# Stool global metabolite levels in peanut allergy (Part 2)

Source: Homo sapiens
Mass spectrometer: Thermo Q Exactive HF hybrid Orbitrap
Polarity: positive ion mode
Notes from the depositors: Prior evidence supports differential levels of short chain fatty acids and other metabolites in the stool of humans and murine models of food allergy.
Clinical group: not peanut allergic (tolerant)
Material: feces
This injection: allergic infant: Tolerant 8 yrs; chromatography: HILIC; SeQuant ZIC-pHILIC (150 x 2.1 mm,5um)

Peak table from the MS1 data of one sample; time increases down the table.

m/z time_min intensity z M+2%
281.114 5.12 1.7e5 - -
183.113 5.12 1.6e5 - -
243.134 5.14 4.9e5 - -
263.140 5.14 3.4e5 - -
232.155 5.14 3.4e5 - -
299.161 5.14 3.0e5 - -
231.135 5.14 3.0e5 - -
218.093 5.14 2.5e5 - -
224.092 5.14 2.2e5 - -
254.137 5.14 1.9e5 - -
251.140 5.14 1.8e5 - -
266.114 5.14 1.8e5 - -
230.139 5.14 1.7e5 - -
211.072 5.14 1.5e5 - -
273.218 5.14 1.4e5 - -
270.133 5.14 1.4e5 - -
287.234 5.16 3.8e5 - -
263.139 5.16 3.3e5 - -
228.123 5.16 3.2e5 - -
188.038 5.16 2.9e5 - -
238.119 5.16 2.7e5 - -
470.264 5.16 1.7e5 - -
248.187 5.16 1.7e5 - -
117.074 5.16 1.6e5 - -
203.184 5.19 8.2e5 - -
273.181 5.19 6.4e5 - -
180.066 5.19 4.1e5 - -
257.114 5.19 4.1e5 - -
228.124 5.19 3.5e5 - -
251.102 5.19 3.4e5 - -
306.244 5.19 3.2e5 - -
216.102 5.19 3.1e5 - -
226.108 5.19 2.9e5 - -
236.096 5.19 2.0e5 - -
145.098 5.19 2.0e5 - -
289.118 5.19 1.7e5 - -
273.180 5.21 6.2e5 - -
240.134 5.21 4.4e5 - -
229.118 5.21 3.2e5 - -
281.150 5.21 3.0e5 - -
237.124 5.21 2.7e5 - -
132.103 5.21 2.3e5 - -
230.158 5.21 2.2e5 - -
255.146 5.21 2.2e5 - -
255.144 5.21 2.0e5 - -
138.055 5.21 1.6e5 - -
272.123 5.21 1.5e5 - -
150.059 5.23 4.5e5 - -
283.164 5.23 1.7e5 - -
303.133 5.23 1.6e5 - -
222.088 5.23 1.3e5 - -
267.134 5.25 6.9e5 - -
187.080 5.25 5.2e5 - -
240.135 5.25 5.0e5 - -
241.118 5.25 4.8e5 - -
228.069 5.25 2.4e5 - -
182.093 5.25 1.9e5 - -
191.092 5.25 1.7e5 - -
206.085 5.25 1.7e5 - -
74.097 5.25 1.7e5 - -
251.175 5.25 1.3e5 - -
178.087 5.25 1.3e5 - -
253.118 5.27 6.0e5 - -
151.062 5.27 5.9e5 - -
174.149 5.27 5.4e5 - -
183.077 5.27 5.3e5 - -
150.078 5.27 3.5e5 - -
197.129 5.27 3.4e5 - -
254.103 5.27 3.0e5 - -
194.118 5.27 2.7e5 - -
266.113 5.27 2.2e5 - -
282.132 5.27 2.1e5 - -
253.154 5.27 2.1e5 - -
283.109 5.27 1.9e5 - -
140.082 5.27 1.9e5 - -
244.118 5.27 1.7e5 - -
303.135 5.27 1.7e5 - -
220.097 5.27 1.6e5 - -
321.219 5.27 1.5e5 - -
223.119 5.27 1.5e5 - -
238.144 5.27 1.4e5 - -
341.170 5.27 1.3e5 - -
226.129 5.29 8.1e5 - -
252.109 5.29 7.4e5 - -
267.135 5.29 7.0e5 1 -
184.097 5.29 6.6e5 - -
198.076 5.29 6.5e5 - -
212.092 5.29 5.7e5 - -
239.102 5.29 4.4e5 - -
124.064 5.29 3.0e5 - -
306.241 5.29 2.9e5 - -
282.146 5.29 2.6e5 - -
294.146 5.29 2.6e5 - -
254.140 5.29 1.8e5 - -
296.162 5.29 1.7e5 - -
230.139 5.29 1.6e5 - -
236.096 5.29 1.5e5 - -
139.018 5.29 1.5e5 - -
337.139 5.29 1.3e5 - -
173.081 5.32 3.7e5 - -
